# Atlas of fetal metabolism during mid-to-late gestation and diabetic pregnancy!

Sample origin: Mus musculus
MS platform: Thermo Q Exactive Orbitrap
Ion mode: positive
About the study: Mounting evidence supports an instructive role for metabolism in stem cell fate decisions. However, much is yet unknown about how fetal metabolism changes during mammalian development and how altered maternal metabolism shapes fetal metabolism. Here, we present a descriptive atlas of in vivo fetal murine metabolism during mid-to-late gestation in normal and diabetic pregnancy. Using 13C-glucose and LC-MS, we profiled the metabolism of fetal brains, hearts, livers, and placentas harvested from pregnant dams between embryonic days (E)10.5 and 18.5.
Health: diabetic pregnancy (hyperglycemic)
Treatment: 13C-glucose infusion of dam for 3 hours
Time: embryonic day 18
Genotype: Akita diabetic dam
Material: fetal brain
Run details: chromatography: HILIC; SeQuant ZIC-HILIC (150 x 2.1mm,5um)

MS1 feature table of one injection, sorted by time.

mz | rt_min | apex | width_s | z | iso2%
257.967 | 14.83 | 9.0e3 | 168 | - | -
277.094 | 14.83 | 8.9e3 | 185 | - | -
256.983 | 14.83 | 8.3e3 | 195 | - | -
304.936 | 14.83 | 7.4e3 | 182 | - | -
184.133 | 14.83 | 5.5e3 | 161 | - | -
116.002 | 14.83 | 5.2e3 | 178 | - | -
141.051 | 14.89 | 4.1e4 | 232 | - | -
212.062 | 14.89 | 3.8e4 | 71 | - | -
403.937 | 14.89 | 8.6e3 | 140 | - | -
432.887 | 14.89 | 7.6e3 | 181 | - | -
313.954 | 14.89 | 6.3e3 | 115 | - | -
223.986 | 14.89 | 5.3e3 | 98 | - | -
196.118 | 14.89 | 4.8e3 | 90 | - | -
133.086 | 14.89 | 4.6e3 | 63 | - | -
212.012 | 14.95 | 3.4e4 | 17 | - | -
274.993 | 14.95 | 2.6e4 | 185 | - | -
240.998 | 14.95 | 6.0e3 | 154 | - | -
108.081 | 14.95 | 4.3e3 | 60 | - | -
284.294 | 14.95 | 4.0e3 | 32 | - | -
251.978 | 15.01 | 2.0e4 | 175 | - | -
235.977 | 15.01 | 5.1e3 | 56 | - | -
196.039 | 15.01 | 4.7e3 | 74 | - | -
308.999 | 15.01 | 4.4e3 | 45 | - | -
212.175 | 15.07 | 3.7e4 | 17 | - | -
370.981 | 15.07 | 1.5e4 | 168 | - | -
195.974 | 15.07 | 7.2e3 | 185 | - | -
331.944 | 15.07 | 5.6e3 | 137 | - | -
351.937 | 15.13 | 3.1e4 | 175 | - | -
197.009 | 15.13 | 1.3e4 | 185 | - | -
240.170 | 15.13 | 4.9e3 | 41 | - | -
137.984 | 15.18 | 4.3e4 | 222 | - | -
212.059 | 15.18 | 3.6e4 | 27 | - | -
198.001 | 15.18 | 3.3e4 | 182 | - | -
346.981 | 15.18 | 2.6e4 | 165 | - | -
239.964 | 15.18 | 9.7e3 | 202 | - | -
453.902 | 15.18 | 9.3e3 | 84 | - | -
275.978 | 15.18 | 6.4e3 | 168 | - | -
419.914 | 15.18 | 5.8e3 | 91 | - | -
136.946 | 15.18 | 5.5e3 | 104 | - | -
375.925 | 15.18 | 4.9e3 | 38 | - | -
355.944 | 15.18 | 4.9e3 | 42 | - | -
195.005 | 15.18 | 4.9e3 | 74 | - | -
203.993 | 15.18 | 4.7e3 | 66 | - | -
226.097 | 15.18 | 4.4e3 | 42 | - | -
299.305 | 15.18 | 4.2e3 | 49 | - | -
288.195 | 15.18 | 4.1e3 | 31 | - | -
331.001 | 15.18 | 3.9e3 | 31 | - | -
219.971 | 15.18 | 3.8e3 | 35 | - | -
197.017 | 15.24 | 6.2e4 | 175 | - | -
273.960 | 15.24 | 4.2e4 | 143 | - | -
136.021 | 15.24 | 4.2e4 | 31 | - | -
375.936 | 15.24 | 2.2e4 | 195 | - | -
240.048 | 15.24 | 7.5e3 | 182 | - | -
199.980 | 15.24 | 5.7e3 | 119 | - | -
337.940 | 15.24 | 5.4e3 | 48 | - | -
223.980 | 15.24 | 5.3e3 | 108 | - | -
232.118 | 15.24 | 4.3e3 | 25 | - | -
91.054 | 15.24 | 4.2e3 | 25 | - | -
168.044 | 15.24 | 4.0e3 | 45 | - | -
257.153 | 15.30 | 3.1e4 | 111 | - | -
233.967 | 15.30 | 1.4e4 | 179 | - | -
277.957 | 15.30 | 1.2e4 | 154 | - | -
269.004 | 15.30 | 9.0e3 | 126 | - | -
294.025 | 15.30 | 6.5e3 | 147 | - | -
259.962 | 15.30 | 4.9e3 | 25 | - | -
538.838 | 15.30 | 4.0e3 | 27 | - | -
250.994 | 15.36 | 2.9e4 | 165 | - | -
216.048 | 15.36 | 7.2e3 | 172 | - | -
325.960 | 15.36 | 5.6e3 | 77 | - | -
260.997 | 15.36 | 5.6e3 | 45 | - | -
156.003 | 15.36 | 5.5e3 | 90 | - | -
155.990 | 15.36 | 4.6e3 | 80 | - | -
388.341 | 15.36 | 3.7e3 | 24 | - | -
378.900 | 15.41 | 1.7e4 | 189 | - | -
452.880 | 15.41 | 1.1e4 | 136 | - | -
247.982 | 15.41 | 8.2e3 | 164 | - | -
352.971 | 15.41 | 5.8e3 | 109 | - | -
545.998 | 15.41 | 5.6e3 | 119 | - | -
220.919 | 15.41 | 5.5e3 | 129 | - | -
204.159 | 15.41 | 5.1e3 | 168 | - | -
352.920 | 15.41 | 4.7e3 | 52 | - | -
352.937 | 15.41 | 4.6e3 | 35 | - | -
174.001 | 15.47 | 1.5e4 | 139 | - | -
173.017 | 15.47 | 1.5e4 | 136 | - | -
315.149 | 15.47 | 3.9e3 | 41 | - | -
297.960 | 15.52 | 3.3e4 | 179 | - | -
212.050 | 15.52 | 9.3e3 | 56 | - | -
147.168 | 15.52 | 4.4e3 | 49 | - | -
209.069 | 15.58 | 4.2e4 | 189 | - | -
212.116 | 15.58 | 1.5e4 | 34 | - | -
212.121 | 15.58 | 5.7e3 | 73 | - | -
437.898 | 15.58 | 5.6e3 | 76 | - | -
400.884 | 15.58 | 5.5e3 | 108 | - | -
335.157 | 15.58 | 5.2e3 | 136 | - | -
202.068 | 15.64 | 1.8e4 | 203 | - | -
274.943 | 15.64 | 1.5e4 | 139 | - | -
199.996 | 15.64 | 1.2e4 | 122 | - | -
120.024 | 15.64 | 1.1e4 | 184 | - | -
300.922 | 15.64 | 1.0e4 | 139 | - | -
356.005 | 15.64 | 6.0e3 | 108 | - | -
101.060 | 15.64 | 4.6e3 | 55 | - | -
158.165 | 15.70 | 1.7e5 | 58 | 1 | -
418.892 | 15.70 | 2.3e4 | 125 | 1 | -
126.053 | 15.70 | 2.2e4 | 79 | - | -
212.133 | 15.70 | 1.7e4 | 27 | - | -
196.967 | 15.70 | 1.0e4 | 93 | - | -
144.043 | 15.70 | 6.1e3 | 125 | - | -
187.133 | 15.70 | 4.6e3 | 66 | - | -
226.097 | 15.70 | 4.4e3 | 21 | - | -
215.973 | 15.76 | 8.7e3 | 129 | - | -
359.921 | 15.76 | 8.4e3 | 103 | - | -
536.862 | 15.76 | 5.4e3 | 55 | - | -
179.010 | 15.76 | 5.1e3 | 119 | - | -
215.102 | 15.76 | 4.0e3 | 31 | - | -
161.092 | 15.76 | 3.9e3 | 55 | - | -
422.864 | 15.81 | 1.4e4 | 72 | - | -
405.199 | 15.81 | 9.2e3 | 219 | - | -
260.912 | 15.81 | 7.3e3 | 86 | - | -
140.959 | 15.81 | 7.1e3 | 65 | - | -
250.180 | 15.81 | 4.9e3 | 27 | - | -
200.172 | 15.81 | 4.7e3 | 34 | - | -
212.061 | 15.87 | 4.0e4 | 58 | - | -
219.983 | 15.87 | 3.2e4 | 129 | - | -
438.839 | 15.87 | 8.7e3 | 90 | - | -
384.905 | 15.87 | 8.0e3 | 58 | - | -
261.945 | 15.87 | 6.9e3 | 195 | - | -
122.970 | 15.87 | 6.5e3 | 108 | - | -
458.885 | 15.87 | 6.4e3 | 45 | - | -
161.999 | 15.87 | 6.3e3 | 62 | - | -
118.072 | 15.87 | 5.3e3 | 52 | - | -
180.102 | 15.87 | 4.7e3 | 45 | - | -
212.126 | 15.93 | 3.7e4 | 58 | - | -
296.925 | 15.93 | 2.7e4 | 79 | - | -
374.903 | 15.93 | 2.6e4 | 125 | - | -
252.049 | 15.93 | 7.0e3 | 189 | - | -
160.901 | 15.93 | 5.9e3 | 44 | - | -
240.918 | 15.93 | 5.7e3 | 41 | - | -
178.115 | 15.93 | 4.9e3 | 52 | - | -
112.076 | 15.93 | 4.0e3 | 31 | - | -
166.975 | 15.98 | 1.2e4 | 82 | - | -
162.070 | 15.98 | 9.7e3 | 170 | - | -
244.933 | 15.98 | 5.4e3 | 69 | - | -
162.929 | 16.04 | 5.0e4 | 111 | - | -
120.972 | 16.04 | 4.8e4 | 215 | 1 | -
212.014 | 16.04 | 3.9e4 | 55 | - | -
203.956 | 16.04 | 3.7e4 | 199 | - | -
195.983 | 16.04 | 2.4e4 | 114 | - | -
340.915 | 16.04 | 2.2e4 | 65 | - | -
136.950 | 16.04 | 2.1e4 | 132 | - | -
406.887 | 16.04 | 1.8e4 | 45 | - | -
178.968 | 16.04 | 7.2e3 | 90 | - | -
188.027 | 16.04 | 6.8e3 | 34 | - | -
171.993 | 16.04 | 6.4e3 | 17 | - | -
244.902 | 16.04 | 6.3e3 | 31 | - | -
118.052 | 16.04 | 6.0e3 | 44 | - | -
242.909 | 16.04 | 5.5e3 | 38 | - | -
113.060 | 16.04 | 5.4e3 | 182 | - | -
164.921 | 16.04 | 4.6e3 | 34 | - | -
238.898 | 16.04 | 4.3e3 | 34 | - | -
256.058 | 16.10 | 3.6e4 | 92 | - | -
212.175 | 16.10 | 3.6e4 | 41 | - | -
218.895 | 16.10 | 1.4e4 | 51 | - | -
262.938 | 16.10 | 1.1e4 | 52 | - | -
284.867 | 16.10 | 7.1e3 | 45 | - | -
215.076 | 16.10 | 6.6e3 | 93 | - | -
102.013 | 16.10 | 6.6e3 | 132 | - | -
222.946 | 16.10 | 5.9e3 | 115 | - | -
266.914 | 16.10 | 5.4e3 | 34 | - | -
141.127 | 16.10 | 4.6e3 | 97 | - | -
156.138 | 16.10 | 4.2e3 | 93 | - | -
300.201 | 16.10 | 4.1e3 | 34 | - | -
198.962 | 16.16 | 7.0e3 | 45 | - | -
298.921 | 16.16 | 6.9e3 | 62 | - | -
251.054 | 16.16 | 6.4e3 | 185 | - | -
180.904 | 16.16 | 6.1e3 | 48 | - | -
608.839 | 16.16 | 4.5e3 | 17 | - | -
186.944 | 16.21 | 8.8e4 | 58 | 1 | 13
164.930 | 16.21 | 4.6e4 | 62 | - | -
362.897 | 16.21 | 1.8e4 | 48 | - | -
296.051 | 16.21 | 1.6e4 | 51 | - | -
159.996 | 16.21 | 1.1e4 | 58 | - | -
524.856 | 16.21 | 9.7e3 | 38 | - | -
306.928 | 16.21 | 7.8e3 | 58 | - | -
462.857 | 16.21 | 6.3e3 | 34 | - | -
190.144 | 16.21 | 5.5e3 | 185 | - | -
246.923 | 16.21 | 4.0e3 | 24 | - | -
202.921 | 16.27 | 9.6e4 | 52 | - | -
226.936 | 16.27 | 6.9e4 | 44 | 1 | 15
268.893 | 16.27 | 5.9e4 | 41 | - | -
218.948 | 16.27 | 2.8e4 | 55 | - | -
186.912 | 16.27 | 1.9e4 | 48 | - | -
340.041 | 16.27 | 1.2e4 | 48 | - | -
328.910 | 16.27 | 1.1e4 | 38 | - | -
528.828 | 16.27 | 9.1e3 | 31 | - | -
284.920 | 16.27 | 8.9e3 | 41 | - | -
424.023 | 16.27 | 7.8e3 | 34 | - | -
490.869 | 16.27 | 5.9e3 | 24 | - | -
264.933 | 16.27 | 5.8e3 | 34 | - | -
232.118 | 16.27 | 4.3e3 | 45 | - | -
292.908 | 16.33 | 5.5e4 | 24 | - | -
